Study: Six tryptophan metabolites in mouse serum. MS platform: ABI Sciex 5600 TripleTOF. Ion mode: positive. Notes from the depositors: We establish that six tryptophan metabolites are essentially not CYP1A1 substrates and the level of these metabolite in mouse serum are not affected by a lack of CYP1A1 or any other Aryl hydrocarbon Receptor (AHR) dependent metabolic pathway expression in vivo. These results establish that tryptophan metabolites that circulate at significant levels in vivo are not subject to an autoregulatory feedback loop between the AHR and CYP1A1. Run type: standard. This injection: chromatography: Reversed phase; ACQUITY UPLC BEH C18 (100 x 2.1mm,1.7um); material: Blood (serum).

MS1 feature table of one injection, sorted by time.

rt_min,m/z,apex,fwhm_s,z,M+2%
6.91,237.941,3.9e1,41,-,-
6.91,289.124,3.4e1,21,-,-
6.91,188.937,3.3e1,44,-,-
6.95,141.068,6.4e1,26,-,-
6.95,179.105,5.0e1,28,-,-
6.95,160.964,4.4e1,18,-,-
6.99,393.297,1.3e2,28,-,-
6.99,197.115,8.5e1,21,-,-
6.99,285.133,8.1e1,16,-,-
6.99,349.181,7.9e1,21,-,-
6.99,215.088,7.5e1,39,-,-
6.99,361.187,7.0e1,21,-,-
6.99,69.011,6.1e1,135,-,-
6.99,327.078,6.0e1,23,-,-
6.99,267.118,5.8e1,26,-,-
6.99,201.072,4.7e1,26,-,-
6.99,372.102,4.2e1,23,-,-
6.99,139.963,3.7e1,18,-,-
6.99,337.165,3.6e1,16,-,-
6.99,109.943,3.5e1,23,-,-
7.04,221.115,6.0e1,28,-,-
7.04,255.123,4.5e1,31,-,-
7.04,225.914,3.7e1,34,-,-
7.08,309.132,1.0e2,36,-,-
7.08,363.075,9.1e1,49,-,-
7.08,183.101,8.1e1,21,-,-
7.08,243.121,7.4e1,44,-,-
7.08,72.081,6.3e1,104,-,-
7.08,128.107,5.9e1,93,-,-
7.08,353.119,5.1e1,13,-,-
7.08,187.924,4.5e1,57,-,-
7.12,273.168,3.7e2,16,1,-
7.12,229.141,1.8e2,44,-,-
7.12,191.934,1.1e2,23,-,-
7.12,235.170,1.0e2,8,-,-
7.12,110.008,9.8e1,26,-,-
7.12,226.949,8.4e1,36,-,-
7.12,393.208,7.7e1,44,-,-
7.12,181.928,7.5e1,16,-,-
7.12,74.060,6.8e1,52,-,-
7.12,209.943,6.7e1,78,-,-
7.12,191.069,6.4e1,34,-,-
7.12,91.054,6.2e1,85,-,-
7.12,99.044,3.7e1,21,-,-
7.12,394.296,3.7e1,13,-,-
7.17,610.186,7.2e1,34,-,-
7.17,295.153,6.5e1,28,-,-
7.25,130.065,7.3e2,8,-,-
7.25,255.059,1.5e2,44,-,-
7.30,299.149,5.8e2,8,-,-
7.30,165.074,2.8e2,10,-,-
7.30,392.287,1.9e2,28,-,-
7.30,205.085,1.1e2,65,-,-
7.30,285.885,9.5e1,21,-,-
7.30,135.080,9.3e1,10,-,-
7.30,139.987,8.1e1,23,-,-
7.30,137.964,8.1e1,23,-,-
7.30,177.052,8.0e1,36,-,-
7.30,101.963,7.0e1,31,-,-
7.30,237.172,6.6e1,26,-,-
7.30,56.964,6.2e1,18,-,-
7.30,191.106,6.0e1,31,-,-
7.30,280.097,5.8e1,10,-,-
7.30,135.926,5.4e1,93,-,-
7.34,361.235,2.1e2,13,-,-
7.34,371.102,1.7e2,31,-,-
7.34,279.093,1.7e2,70,-,-
7.34,332.094,1.6e2,18,-,-
7.34,258.886,1.4e2,23,-,-
7.34,125.096,1.2e2,21,-,-
7.34,293.857,1.0e2,13,-,-
7.34,56.155,1.0e2,18,-,-
7.34,519.139,7.8e1,31,-,-
7.34,241.253,6.7e1,21,-,-
7.34,172.956,6.2e1,18,-,-
7.34,131.119,4.9e1,18,-,-
7.38,301.141,2.2e2,16,-,-
7.38,267.123,2.2e2,16,-,-
7.38,167.916,1.8e2,67,-,-
7.38,157.966,1.2e2,36,-,-
7.38,348.885,1.2e2,41,-,-
7.38,148.932,9.5e1,23,-,-
7.38,141.090,7.0e1,44,-,-
7.38,125.966,5.8e1,13,-,-
7.43,199.094,2.9e2,28,-,-
7.43,169.085,3.6e1,26,-,-
7.47,377.088,5.6e1,18,-,-
7.47,271.153,5.2e1,28,-,-
7.47,481.262,5.1e1,10,-,-
7.51,679.352,4.2e2,8,-,-
7.51,679.754,2.5e2,8,-,-
7.51,566.628,1.8e2,8,-,-
7.51,285.131,1.4e2,28,-,-
7.51,204.099,5.2e1,57,-,-
7.51,245.100,3.6e1,18,-,-
7.51,252.130,3.1e1,13,-,-
7.56,536.164,6.2e1,10,-,-
7.60,251.125,7.0e1,18,-,-
7.60,83.940,5.0e1,16,-,-
7.60,213.145,3.9e1,34,-,-
7.60,88.075,3.0e1,36,-,-
7.64,296.862,1.1e2,8,-,-
7.64,315.181,7.8e1,21,-,-
7.64,237.111,6.8e1,18,-,-
7.64,215.125,6.2e1,28,-,-
7.64,109.101,5.6e1,21,-,-
7.64,87.943,3.1e1,26,-,-
7.69,101.964,3.3e1,31,-,-
7.73,253.142,9.3e1,18,-,-
7.73,136.061,6.6e1,49,-,-
7.73,69.013,6.5e1,75,-,-
7.73,386.154,6.5e1,31,-,-
7.73,77.998,6.0e1,62,-,-
7.73,191.068,5.8e1,34,-,-
7.73,309.169,5.8e1,54,-,-
7.73,281.050,3.4e1,31,-,-
7.77,313.143,4.6e2,10,-,-
7.77,257.145,2.4e2,44,-,-
7.77,303.885,2.1e2,21,-,-
7.77,207.099,1.0e2,16,-,-
7.77,102.090,8.7e1,23,-,-
7.77,301.074,8.3e1,23,-,-
7.77,115.938,8.3e1,23,-,-
7.77,279.865,7.2e1,18,-,-
7.77,179.107,7.0e1,36,-,-
7.77,136.077,4.5e1,23,-,-
7.81,140.068,6.5e2,321,1,-
7.81,236.167,3.0e2,52,-,-
7.81,156.041,1.7e2,16,-,-
7.81,211.132,1.5e2,16,-,-
7.81,128.969,1.3e2,18,-,-
7.81,274.091,1.3e2,16,-,-
7.81,142.961,1.3e2,21,-,-
7.81,366.139,1.0e2,26,-,-
7.81,193.121,9.7e1,28,-,-
7.81,138.975,9.3e1,23,-,-
7.81,253.910,7.0e1,13,-,-
7.81,183.100,3.6e1,28,-,-
7.86,263.900,5.8e1,26,-,-
7.90,321.131,4.9e2,23,-,-
7.90,668.515,9.9e1,13,-,-
7.90,177.127,6.0e1,18,-,-
7.90,363.073,5.8e1,21,-,-
7.90,135.080,5.8e1,21,-,-
7.90,139.075,3.6e1,23,-,-
7.94,117.959,4.4e1,23,-,-
7.99,118.086,5.2e2,663,-,-
7.99,161.095,1.8e2,36,-,-
7.99,275.161,1.0e2,47,-,-
7.99,183.071,6.1e1,28,-,-
7.99,177.053,6.1e1,21,-,-
7.99,325.164,6.0e1,21,-,-
8.03,186.222,6.8e2,10,-,-
8.03,279.095,1.1e2,31,-,-
8.03,151.112,7.7e1,36,-,-
8.03,296.861,5.8e1,21,-,-
8.03,290.860,5.7e1,26,-,-
8.03,210.940,4.5e1,26,-,-
8.07,310.114,1.3e2,21,-,-
8.07,414.269,1.1e2,155,-,-
8.07,359.202,8.4e1,23,-,-
8.07,253.908,8.2e1,31,-,-
8.07,223.131,7.7e1,18,-,-
8.07,70.991,7.5e1,10,-,-
8.07,279.159,7.1e1,21,-,-
8.07,313.882,6.6e1,23,-,-
8.07,188.937,6.3e1,36,-,-
8.07,107.085,6.1e1,21,-,-
8.07,243.884,6.0e1,44,-,-
8.07,121.064,5.5e1,28,-,-
8.07,155.107,5.3e1,21,-,-
8.07,123.964,4.3e1,21,-,-
8.07,164.142,4.0e1,26,-,-
8.07,127.075,3.7e1,18,-,-
8.12,336.129,1.4e2,39,-,-
8.12,351.099,7.2e1,13,-,-
8.12,361.233,7.1e1,44,-,-
8.12,281.136,5.5e1,34,-,-
8.12,331.883,5.0e1,16,-,-
8.12,158.097,3.3e1,16,-,-
8.16,233.079,3.1e2,16,-,-
8.16,363.076,1.0e2,10,-,-
8.16,201.073,5.7e1,26,-,-
8.20,301.075,8.3e1,26,-,-
8.20,481.260,7.6e1,21,-,-
8.20,519.139,6.2e1,23,-,-
8.20,235.094,4.1e1,21,-,-
8.25,295.151,1.5e2,18,-,-
8.25,235.171,8.7e1,26,-,-
8.25,165.090,7.0e1,16,-,-
8.25,139.111,6.1e1,16,-,-
8.25,195.121,5.6e1,26,-,-
8.25,103.956,4.5e1,36,-,-
8.25,74.059,3.8e1,23,-,-
8.25,252.157,3.5e1,23,-,-
8.33,305.156,1.1e2,18,-,-
8.33,279.157,8.3e1,57,-,-
8.33,337.161,7.4e1,21,-,-
8.33,132.964,5.5e1,21,-,-
8.33,209.078,5.3e1,57,-,-
8.38,373.182,2.3e2,23,-,-
8.38,392.287,2.0e2,60,-,-
8.38,171.993,1.3e2,10,-,-
8.38,99.969,1.2e2,28,-,-
8.38,256.080,9.4e1,26,-,-
8.38,359.205,8.3e1,23,-,-
8.38,219.899,6.5e1,28,-,-
8.42,339.143,4.6e1,41,-,-
8.46,211.096,1.0e2,34,-,-
8.46,235.129,7.0e1,44,-,-
8.46,79.021,6.1e1,96,-,-
8.46,109.101,5.8e1,44,-,-
8.46,353.193,5.5e1,23,-,-
8.46,123.099,5.4e1,36,-,-
8.46,188.936,5.0e1,31,-,-
8.46,185.924,4.3e1,13,-,-
8.51,349.184,8.9e1,26,-,-
8.51,343.173,4.6e1,16,-,-
8.51,139.987,4.3e1,36,-,-
8.55,125.985,9.3e1,26,-,-
8.55,233.081,8.4e1,26,-,-
8.55,140.995,7.6e1,47,-,-
8.55,177.090,6.8e1,41,-,-
8.55,221.155,6.0e1,23,-,-
8.55,193.123,5.1e1,28,-,-
8.55,56.155,4.5e1,28,-,-
8.55,79.997,4.3e1,26,-,-
8.55,377.091,3.6e1,36,-,-
8.59,309.225,1.3e2,16,-,-
8.59,419.317,5.6e1,23,-,-
8.59,291.861,4.4e1,23,-,-
8.63,331.209,7.7e2,13,1,-
8.63,191.104,1.4e2,44,-,-
8.63,310.115,6.8e1,23,-,-
8.63,375.849,5.9e1,18,-,-
8.63,263.901,5.2e1,23,-,-
8.63,107.086,4.9e1,21,-,-
8.63,235.169,4.4e1,31,-,-
8.63,123.116,4.3e1,13,-,-
8.63,177.053,3.9e1,23,-,-
8.68,184.115,4.8e2,8,-,-
8.68,217.956,2.1e2,8,-,-
8.68,143.088,1.6e2,8,-,-
8.68,417.207,1.4e2,16,-,-
8.68,329.193,9.6e1,36,-,-
8.68,117.960,5.3e1,18,-,-
8.68,157.966,4.1e1,36,-,-
8.72,361.234,1.4e2,36,-,-
8.72,209.942,1.0e2,28,-,-
8.72,215.124,8.3e1,52,-,-
8.72,253.107,6.4e1,31,-,-
8.72,167.107,5.5e1,60,-,-
8.76,193.121,7.7e1,78,-,-
8.76,331.883,5.1e1,26,-,-
8.76,195.120,3.2e1,18,-,-
8.81,309.129,9.5e1,16,-,-
8.81,355.109,8.5e1,67,-,-
8.81,253.180,7.6e1,65,-,-
8.81,121.064,4.8e1,23,-,-
8.81,123.962,4.4e1,13,-,-
8.81,271.152,4.2e1,18,-,-
8.85,141.069,9.2e1,65,-,-
8.85,381.191,8.6e1,23,-,-
8.85,226.952,8.0e1,18,-,-
8.85,373.188,7.5e1,28,-,-
8.85,213.147,4.9e1,21,-,-
8.85,139.074,4.8e1,18,-,-
8.85,257.245,4.4e1,18,-,-
8.85,397.186,4.4e1,36,-,-
8.85,56.049,3.0e1,34,-,-
8.89,215.089,7.0e1,93,-,-
8.89,125.094,5.2e1,47,-,-
8.89,228.086,4.5e1,39,-,-
8.89,101.964,4.3e1,16,-,-
8.94,169.086,6.9e1,67,-,-
8.94,348.887,6.2e1,41,-,-
8.94,193.082,5.1e1,28,-,-
8.94,209.082,3.9e1,21,-,-
8.98,417.165,4.0e2,16,1,-
8.98,301.162,1.1e2,26,-,-
8.98,323.148,8.0e1,39,-,-
8.98,226.908,7.8e1,23,-,-
8.98,153.089,7.8e1,31,-,-
8.98,243.883,7.5e1,41,-,-
8.98,291.156,7.3e1,39,-,-
8.98,269.135,7.0e1,44,-,-
8.98,196.913,5.7e1,23,-,-
8.98,177.055,4.7e1,26,-,-
8.98,153.127,4.3e1,39,-,-
8.98,287.152,3.8e1,21,-,-
8.98,155.001,3.7e1,34,-,-
9.02,335.125,5.2e2,464,-,-
9.02,341.095,3.1e2,21,-,-
9.02,301.141,2.4e2,16,-,-
9.02,369.191,1.7e2,13,-,-
9.02,294.858,1.7e2,13,-,-
9.02,277.108,1.3e2,47,-,-
9.02,245.078,1.3e2,67,-,-
9.02,241.106,1.2e2,75,-,-
9.02,191.934,1.1e2,18,-,-
9.02,62.866,9.6e1,18,-,-
9.02,253.142,9.1e1,18,-,-
9.02,218.927,8.6e1,26,-,-
9.02,252.159,7.7e1,13,-,-
9.02,123.095,7.6e1,34,-,-
9.02,256.077,7.0e1,36,-,-
9.02,148.933,7.0e1,26,-,-
9.02,160.963,6.8e1,39,-,-
9.02,235.099,6.0e1,28,-,-
9.02,181.122,5.2e1,28,-,-
9.02,121.100,4.3e1,39,-,-
9.02,52.005,4.2e1,39,-,-
9.07,305.156,9.0e1,26,-,-
9.07,310.208,8.0e1,52,-,-
9.07,183.074,6.0e1,39,-,-
9.07,225.914,5.6e1,49,-,-
9.07,436.343,5.1e1,54,-,-
9.11,257.147,1.4e2,16,-,-
9.11,293.136,1.4e2,13,-,-
9.11,273.164,1.2e2,31,-,-
9.11,307.859,7.7e1,18,-,-
9.11,311.147,7.1e1,16,-,-
9.11,457.264,7.1e1,44,-,-
9.11,186.117,5.1e1,26,-,-
9.11,142.964,4.8e1,41,-,-
9.11,103.955,4.7e1,23,-,-
9.11,195.120,4.1e1,18,-,-
9.11,77.998,3.9e1,16,-,-
9.15,222.146,1.2e2,10,-,-
9.15,241.888,6.7e1,16,-,-
9.15,140.991,6.5e1,21,-,-
9.15,313.163,4.3e1,13,-,-
9.15,273.108,4.3e1,16,-,-
9.20,295.854,4.9e1,16,-,-
9.20,525.288,4.9e1,36,-,-
9.20,239.127,4.0e1,18,-,-
9.24,281.136,7.6e1,31,-,-
9.24,350.066,7.4e1,18,-,-
9.24,94.965,3.1e1,13,-,-
9.24,116.107,2.9e1,16,-,-
9.28,219.174,4.3e1,44,-,-
9.28,169.122,3.8e1,52,-,-
9.28,225.146,3.5e1,16,-,-
9.33,229.142,7.5e1,13,-,-
9.33,235.169,7.0e1,23,-,-
9.33,279.158,6.5e1,23,-,-
9.33,204.097,5.6e1,47,-,-
9.33,69.044,5.2e1,119,-,-
9.33,109.101,4.4e1,18,-,-
9.37,526.289,8.0e1,21,-,-
9.37,267.120,6.9e1,47,-,-
9.37,184.886,5.8e1,36,-,-
9.37,157.123,5.5e1,34,-,-
9.37,207.062,5.3e1,28,-,-
9.37,249.146,4.6e1,21,-,-
9.37,362.240,4.5e1,26,-,-
9.41,253.908,6.7e1,54,-,-
9.41,385.181,5.8e1,16,-,-
9.41,384.248,5.0e1,13,-,-
9.41,351.099,5.0e1,13,-,-
9.41,307.863,4.5e1,18,-,-
9.45,333.143,1.0e2,21,-,-
9.45,251.164,8.9e1,26,-,-
9.45,262.857,8.6e1,39,-,-
9.45,310.114,7.1e1,16,-,-
9.45,359.207,7.1e1,16,-,-
9.45,417.206,5.7e1,26,-,-
9.45,187.924,4.9e1,23,-,-
9.50,393.211,9.2e1,47,-,-
9.50,810.602,9.1e1,44,-,-
9.50,225.911,5.8e1,23,-,-
9.54,55.008,2.2e2,202,-,-
9.54,223.130,4.0e1,26,-,-
9.58,315.178,2.2e2,18,-,-
9.58,279.121,6.5e1,13,-,-
9.58,226.953,4.7e1,26,-,-
9.58,195.136,4.6e1,10,-,-
9.63,238.177,1.8e2,16,-,-
9.63,235.131,1.3e2,21,-,-
9.63,221.153,1.0e2,34,-,-
9.63,437.237,9.9e1,36,-,-
9.63,79.997,6.3e1,18,-,-
9.67,253.105,1.8e2,13,-,-
9.67,279.093,1.6e2,54,-,-
9.67,250.181,1.1e2,70,-,-
9.67,171.992,1.0e2,75,-,-
9.67,275.892,9.8e1,26,-,-
9.67,307.186,9.0e1,16,-,-
9.67,158.096,8.9e1,16,-,-
9.67,519.136,7.8e1,21,-,-
9.67,84.498,4.8e1,31,-,-
9.67,123.966,4.5e1,47,-,-
9.67,165.088,4.4e1,28,-,-
9.71,413.266,4.2e2,23,-,-
9.71,810.595,3.9e2,18,1,-
9.71,163.076,2.1e2,18,-,-
9.71,329.160,1.4e2,13,-,-
9.71,131.929,1.3e2,78,-,-
9.71,81.937,1.2e2,10,-,-
9.71,331.890,9.7e1,18,-,-
